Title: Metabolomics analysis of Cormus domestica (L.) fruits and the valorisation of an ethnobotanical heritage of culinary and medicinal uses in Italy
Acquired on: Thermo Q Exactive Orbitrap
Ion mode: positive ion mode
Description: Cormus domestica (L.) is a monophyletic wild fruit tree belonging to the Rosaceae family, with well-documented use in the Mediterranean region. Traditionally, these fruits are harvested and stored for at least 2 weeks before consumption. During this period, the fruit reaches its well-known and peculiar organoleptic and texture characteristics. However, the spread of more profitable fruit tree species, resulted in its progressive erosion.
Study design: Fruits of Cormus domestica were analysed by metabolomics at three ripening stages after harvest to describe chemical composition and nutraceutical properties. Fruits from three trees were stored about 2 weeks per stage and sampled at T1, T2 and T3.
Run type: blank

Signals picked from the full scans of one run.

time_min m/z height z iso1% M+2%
9.34 291.1930 1.2e6 1 20 -
9.34 360.1802 5.7e5 - - -
9.34 381.1097 4.4e5 - - -
9.34 381.2610 1.9e6 1 21 -
9.34 343.1538 1.2e6 1 20 -
9.34 105.0334 4.4e5 - - -
9.34 338.2663 4.0e5 - - -
9.34 388.2114 3.4e5 - - -
9.34 241.1787 2.9e5 - - -
9.35 413.2869 6.5e5 - - -
9.35 185.0571 1.4e6 - - -
9.35 177.0910 8.6e5 - - -
9.35 268.1905 6.4e5 - - -
9.35 171.1377 5.0e5 - - -
9.36 200.2007 2.0e6 1 14 -
9.36 222.1826 1.1e6 - - -
9.36 283.1878 6.3e5 - - -
9.36 307.1881 3.3e5 - - -
9.37 229.1797 2.8e5 - - -
9.38 220.1119 4.9e5 - - -
9.38 255.1928 1.8e6 1 16 -
9.38 177.1272 1.8e6 1 11 -
9.38 312.2532 1.5e6 1 22 -
9.38 298.2376 1.5e6 - - -
9.38 175.1116 1.2e6 - - -
9.38 278.2113 6.2e5 - - -
9.38 176.1195 3.2e5 - - -
9.38 133.0646 2.8e5 - - -
9.38 323.2114 2.6e5 - - -
9.39 305.1510 2.4e6 1 20 -
9.39 284.2219 1.5e6 1 16 -
9.39 349.1409 1.1e6 - - -
9.39 193.1224 9.6e5 - - -
9.39 351.1479 5.2e5 - - -
9.39 345.1939 3.0e5 - - -
9.39 266.2113 2.9e5 - - -
9.39 233.2110 3.7e5 - - -
9.39 291.1151 3.2e5 - - -
9.40 273.1823 1.6e6 1 16 -
9.40 251.2003 8.3e5 - - -
9.41 255.2429 1.8e6 1 15 -
9.41 277.2249 7.4e5 - - -
9.41 191.1793 3.2e5 - - -
9.41 143.0702 2.8e5 - - -
9.41 186.0453 2.5e5 - - -
9.41 351.2140 2.6e5 - - -
9.42 137.0596 6.2e5 - - -
9.42 195.1018 4.4e5 - - -
9.42 312.2301 2.6e5 - - -
9.42 251.1641 1.4e6 - - -
9.42 239.1982 3.1e5 - - -
9.42 369.2610 2.5e5 - - -
9.43 214.2163 5.0e5 - - -
9.43 335.1020 2.8e5 - - -
9.43 351.0905 2.6e5 - - -
9.43 253.1771 6.9e5 - - -
9.43 299.2192 5.9e5 - - -
9.44 363.1112 1.7e6 1 19 -
9.44 191.1429 7.6e5 - - -
9.44 379.0834 4.4e5 - - -
9.44 369.1283 1.4e6 1 16 -
9.44 160.1245 4.6e5 - - -
9.44 75.2841 4.4e5 - - -
9.44 350.2539 4.4e5 - - -
9.44 357.1651 4.0e5 - - -
9.44 389.0745 3.8e5 - - -
9.44 347.1337 3.4e5 - - -
9.44 108.9260 2.9e5 - - -
9.44 391.0732 2.8e5 - - -
9.44 259.1301 2.7e5 - - -
9.45 338.2323 2.5e6 1 24 -
9.45 135.0803 9.7e5 - - -
9.45 223.0967 8.8e5 - - -
9.45 387.0777 6.8e5 - - -
9.45 352.2480 6.1e5 - - -
9.45 121.0283 5.8e5 - - -
9.45 395.1379 5.1e5 - - -
9.45 569.3808 4.3e5 - - -
9.45 118.0774 4.0e5 - - -
9.45 174.1309 2.9e5 - - -
9.46 310.2009 1.2e6 - - -
9.46 407.2039 6.3e5 - - -
9.46 307.2036 4.0e5 - - -
9.46 415.3028 3.5e5 - - -
9.46 258.2791 1.6e6 1 19 -
9.46 286.2739 4.4e5 - - -
9.46 392.2875 2.5e5 - - -
9.48 155.0467 3.5e5 - - -
9.48 351.0993 1.4e6 1 22 -
9.48 211.1092 1.2e6 - - -
9.48 312.2299 9.3e5 - - -
9.48 329.3161 6.9e5 - - -
9.48 358.2007 3.1e5 - - -
9.48 459.3290 2.8e5 - - -
9.48 357.1410 2.7e5 - - -
9.49 98.9840 2.1e6 - - -
9.49 91.0540 4.0e5 - - -
9.49 131.0103 3.6e5 - - -
9.49 129.0908 2.5e5 - - -
9.49 340.2610 1.0e6 1 35 -
9.49 305.1277 3.2e5 - - -
9.49 293.2019 3.0e5 - - -
9.50 271.2202 1.3e6 1 18 -
9.50 204.1416 3.2e5 - - -
9.50 369.2610 2.6e5 - - -
9.50 295.1669 1.6e6 1 24 -
9.50 315.1565 7.4e5 - - -
9.50 567.3056 6.2e5 - - -
9.50 683.3186 4.6e5 - - -
9.50 206.0447 3.1e5 - - -
9.50 297.2042 2.7e5 - - -
9.51 255.1930 8.5e5 - - -
9.51 413.2872 4.8e5 - - -
9.51 273.1591 4.2e5 - - -
9.51 143.0702 3.7e5 - - -
9.51 297.1463 3.5e5 - - -
9.51 613.2771 3.1e5 - - -
9.51 351.2501 2.6e5 - - -
9.51 337.2349 1.1e6 - - -
9.51 145.0495 1.1e6 - - -
9.51 284.2944 3.3e5 - - -
9.52 559.3238 1.1e6 1 33 -
9.52 389.0747 8.2e5 - - -
9.52 195.0655 5.6e5 - - -
9.52 588.3866 5.4e5 - - -
9.52 481.2040 4.2e5 - - -
9.52 366.2276 3.3e5 - - -
9.52 261.2208 3.0e5 - - -
9.52 369.1283 2.5e6 1 18 -
9.52 387.0777 1.5e6 - - -
9.52 288.2534 1.3e6 1 20 -
9.52 395.1378 1.0e6 - - -
9.52 265.1771 9.3e5 - - -
9.52 352.2479 8.8e5 - - -
9.52 374.3262 8.7e5 - - -
9.52 379.0833 8.6e5 - - -
9.52 407.2039 8.3e5 - - -
9.52 243.1355 7.3e5 - - -
9.52 347.1338 7.3e5 - - -
9.52 75.2841 7.1e5 - - -
9.52 391.0732 5.1e5 - - -
9.52 379.1600 4.0e5 - - -
9.52 437.1153 3.3e5 - - -
9.52 385.2921 2.7e5 - - -
9.52 304.9336 2.6e5 - - -
9.53 310.2351 2.4e6 1 22 -
9.53 310.2009 2.1e6 1 13 -
9.53 121.0283 1.3e6 - - -
9.53 381.0841 4.3e5 - - -
9.53 280.2273 3.9e5 - - -
9.53 249.1572 2.9e5 - - -
9.53 208.0113 2.7e5 - - -
9.53 107.0371 2.7e5 - - -
9.53 225.1851 2.6e5 - - -
9.54 268.2269 8.0e5 - - -
9.54 551.3343 5.6e5 - - -
9.54 257.2109 4.1e5 - - -
9.54 233.1897 3.9e5 - - -
9.54 225.0909 3.8e5 - - -
9.55 191.1792 1.6e6 1 13 -
9.55 296.2586 4.5e5 - - -
9.55 195.1742 4.1e5 - - -
9.55 310.2737 3.8e5 - - -
9.55 351.2144 3.3e5 - - -
9.55 117.0545 2.5e5 - - -
9.55 277.2137 8.0e5 - - -
9.55 281.2474 2.8e5 - - -
9.55 177.1636 2.7e5 - - -
9.56 339.2141 4.1e5 - - -
9.56 299.2195 3.7e5 - - -
9.56 339.2503 8.2e5 - - -
9.56 333.2033 2.9e5 - - -
9.58 293.2450 3.1e5 - - -
9.58 332.3310 2.1e6 1 25 -
9.58 116.9813 4.1e5 - - -
9.59 297.2040 2.9e5 - - -
9.59 337.1772 7.0e5 - - -
9.59 399.1777 7.0e5 - - -
9.60 274.1881 1.7e6 - - -
9.60 378.2484 8.7e5 - - -
9.60 315.1954 7.3e5 - - -
9.60 420.2953 3.9e5 - - -
9.60 259.1539 3.8e5 - - -
9.60 346.2739 3.0e5 - - -
9.60 225.1822 2.9e5 - - -
9.60 573.3185 2.6e5 - - -
9.60 332.2582 8.7e5 - - -
9.60 318.2425 5.8e5 - - -
9.60 311.1400 4.1e5 - - -
9.60 153.1273 2.6e5 - - -
9.61 271.1903 5.4e5 - - -
9.61 395.2402 2.8e5 - - -
9.61 222.1826 2.1e6 1 15 -
9.61 291.1930 1.7e6 1 15 -
9.61 267.1929 6.1e5 - - -
9.61 377.2297 4.8e5 - - -
9.61 116.9902 4.1e5 - - -
9.61 223.2053 2.6e5 - - -
9.62 387.2715 2.7e5 - - -
9.63 288.9895 3.1e5 - - -
9.63 301.2138 2.8e5 - - -
9.64 285.2424 1.9e6 1 19 -
9.64 271.2267 8.5e5 - - -
9.64 304.2609 3.5e5 - - -
9.64 116.9815 4.3e5 - - -
9.65 149.0070 4.9e5 - - -
9.65 381.2248 2.6e5 - - -
9.65 247.2266 2.5e5 - - -
9.66 265.2160 5.7e5 - - -
9.66 297.2040 3.1e5 - - -
9.67 287.1981 1.8e6 1 19 -
9.67 292.2038 3.5e5 - - -
9.67 270.2121 3.1e5 - - -
9.67 191.1793 3.0e5 - - -
9.67 130.0555 2.5e5 - - -
9.67 275.1981 8.4e5 - - -
9.67 212.1432 5.1e5 - - -
9.67 314.1857 4.5e5 - - -
9.68 421.2324 5.5e5 - - -
9.68 135.0027 2.7e5 - - -
9.68 167.0311 2.6e5 - - -
9.69 347.2192 4.7e5 - - -
9.70 303.1695 2.5e6 1 15 -
9.70 281.1875 1.2e6 - - -
9.70 98.9841 3.7e5 - - -
9.70 340.2616 3.6e5 - - -
9.70 311.2193 2.5e5 - - -
9.71 235.1666 1.0e6 - - -
9.71 213.1848 3.6e5 - - -
9.72 225.1820 5.9e5 - - -
9.72 177.9806 1.8e6 - - -
9.72 265.1773 1.2e6 - - -
9.72 425.2871 7.1e5 - - -
9.72 339.2506 6.4e5 - - -
9.72 320.2560 3.0e5 - - -
9.73 326.3780 1.3e6 1 28 -
9.73 319.1878 2.6e5 - - -
9.73 116.9821 4.3e5 - - -
9.74 116.9902 3.5e5 - - -
9.74 214.2164 5.2e5 - - -
9.74 129.0908 2.9e5 - - -
9.75 255.2317 9.0e5 - - -
9.75 279.2296 6.0e5 - - -
9.75 573.3399 3.3e5 - - -
9.75 311.1618 2.4e6 1 17 -
9.75 310.2375 1.2e6 - - -
9.75 411.0936 7.4e5 - - -
9.75 107.0491 4.9e5 - - -
9.75 331.1669 4.7e5 - - -
9.75 159.9902 3.1e5 - - -
9.75 250.2139 3.0e5 - - -
9.76 318.2638 1.3e6 - - -
9.76 139.1116 1.2e6 - - -
9.76 228.2321 1.1e6 - - -
9.76 357.1583 8.4e5 - - -
9.76 302.2325 1.4e6 - - -
9.76 315.1566 1.3e6 - - -
9.76 121.1011 9.1e5 - - -
9.76 338.2322 8.0e5 - - -
9.76 255.1929 7.6e5 - - -
9.76 268.0824 6.4e5 - - -
9.76 334.2588 6.3e5 - - -
9.76 455.3341 5.5e5 - - -
9.76 363.1753 5.2e5 - - -
9.76 450.3786 5.2e5 - - -
9.76 227.0860 5.0e5 - - -
9.76 259.1904 4.9e5 - - -
9.76 171.0234 3.8e5 - - -
9.76 205.1949 2.6e5 - - -
9.77 342.2225 1.4e6 1 21 -
9.77 293.1744 8.1e5 - - -
9.77 114.9612 4.5e5 - - -
9.77 245.0506 4.2e5 - - -
9.77 356.2381 4.0e5 - - -
9.77 328.2069 3.1e5 - - -
9.77 389.1117 2.9e5 - - -
9.77 371.1830 2.7e5 - - -
9.78 247.2267 1.6e6 1 19 -
9.78 349.2348 1.5e6 1 20 -
9.78 107.0702 1.2e6 - - -
9.78 264.2533 1.0e6 - - -
9.78 206.1664 6.9e5 - - -
9.78 221.1538 3.6e5 - - -
9.78 327.2142 3.6e5 - - -
9.78 89.0596 3.2e5 - - -
9.78 191.1429 3.2e5 - - -
9.78 292.2846 3.1e5 - - -
9.78 163.1327 2.7e5 - - -
9.78 285.1827 2.6e5 - - -
9.78 379.2453 8.2e5 - - -
9.78 243.1355 5.3e5 - - -
9.78 165.0912 4.6e5 - - -
9.78 236.1130 2.9e5 - - -
9.78 177.0912 2.6e5 - - -
9.78 127.0751 2.6e5 - - -
9.79 317.2086 8.3e5 - - -
9.79 224.0561 8.1e5 - - -
9.80 371.2403 9.3e5 - - -
9.80 332.2794 1.3e6 - - -
9.80 330.3366 3.3e5 - - -
9.80 138.0549 2.8e5 - - -
9.80 445.3134 2.8e5 - - -
9.81 316.2482 1.0e6 - - -
9.81 377.1909 8.4e5 - - -
9.81 371.1741 5.9e5 - - -
9.81 325.1775 1.5e6 1 20 -
9.81 415.2663 6.5e5 - - -
9.82 298.3468 1.7e6 1 23 -
9.82 391.1068 5.8e5 - - -
9.82 225.1821 5.4e5 - - -
9.82 308.2794 4.6e5 - - -
9.82 369.1252 4.1e5 - - -
9.82 425.2872 3.5e5 - - -
9.82 291.2529 3.9e5 - - -
9.82 294.2121 3.1e5 - - -
9.82 151.0963 2.8e5 - - -
9.83 311.1618 7.7e5 - - -
9.83 305.2087 5.9e5 - - -
9.83 341.2663 2.9e5 - - -
9.83 423.2501 2.8e5 - - -
9.83 339.1929 2.7e5 - - -
9.83 300.2897 2.7e5 - - -
9.83 393.2609 1.1e6 - - -
9.83 143.0702 8.6e5 - - -
9.83 161.0807 8.5e5 - - -
9.83 175.0963 6.1e5 - - -
9.83 149.0059 5.4e5 - - -
9.83 459.2930 2.8e5 - - -
9.84 315.1565 2.5e6 1 18 -
9.84 293.1745 6.8e5 - - -
9.84 352.3056 5.2e5 - - -
9.84 335.2790 4.7e5 - - -
9.84 270.3154 4.1e5 - - -
9.84 321.2035 2.9e5 - - -
9.86 396.3317 5.9e5 - - -
9.86 152.0084 2.7e5 - - -
9.87 113.0960 1.0e6 - - -
9.87 297.2038 7.5e5 - - -
9.87 427.3029 7.1e5 - - -
9.87 347.2191 5.2e5 - - -
9.87 379.3052 2.7e5 - - -
9.87 269.2086 2.5e6 1 14 -
9.87 247.2267 4.3e5 - - -
9.87 266.2478 4.1e5 - - -
9.88 445.3134 1.4e6 1 26 -
9.88 226.1588 1.3e6 1 21 -
9.88 395.2767 1.2e6 1 23 -
9.88 440.3580 6.6e5 - - -
9.88 294.2121 3.5e5 - - -
9.89 323.1980 1.2e6 1 29 -
9.89 489.3394 6.6e5 - - -
9.89 484.3842 4.4e5 - - -
9.89 493.2015 2.7e5 - - -
9.89 441.1883 1.2e6 1 25 -
9.89 301.2160 7.1e5 - - -
9.89 329.1591 4.2e5 - - -
9.89 448.2901 2.8e5 - - -
9.90 533.3657 4.1e5 - - -
9.90 355.3681 3.9e5 - - -
9.90 528.4106 3.6e5 - - -
9.90 462.3057 3.1e5 - - -
9.90 361.2219 2.9e5 - - -
9.90 299.2581 2.6e5 - - -
9.90 369.1617 3.1e5 - - -
9.91 293.1511 7.1e5 - - -
9.91 379.1135 5.5e5 - - -
9.91 271.1692 5.1e5 - - -
9.91 577.3917 2.7e5 - - -
9.92 351.1930 1.1e6 - - -
9.92 329.2106 7.7e5 - - -
9.92 357.3472 4.2e5 - - -
9.92 391.1068 3.2e5 - - -
9.92 371.3266 2.4e6 1 26 -
9.92 291.1930 2.1e6 1 17 -
9.92 345.2035 3.0e5 - - -
9.93 313.2736 6.0e5 - - -
9.93 124.0392 2.9e5 - - -
9.94 317.1850 7.1e5 - - -
9.94 295.2027 4.0e5 - - -
9.94 319.1463 3.8e5 - - -
9.94 168.9473 2.7e5 - - -
9.94 149.0342 2.7e5 - - -
9.95 400.3420 3.5e5 - - -
9.95 177.9806 1.8e6 - - -
9.96 372.3470 6.1e5 - - -
9.96 411.2715 6.0e5 - - -
9.96 533.3656 2.7e5 - - -
9.96 343.1313 2.6e5 - - -
9.97 315.2294 1.7e6 1 25 -
9.97 341.2298 6.9e5 - - -
9.97 281.2087 5.1e5 - - -
9.97 385.2559 5.0e5 - - -
9.97 135.9925 2.6e5 - - -
9.98 341.2085 2.5e5 - - -
9.98 297.2038 5.9e5 - - -
9.99 271.2266 4.5e5 - - -
9.99 353.2085 4.2e5 - - -
9.99 293.2087 2.0e6 1 17 -
9.99 267.1930 5.4e5 - - -
9.99 329.1721 3.2e5 - - -
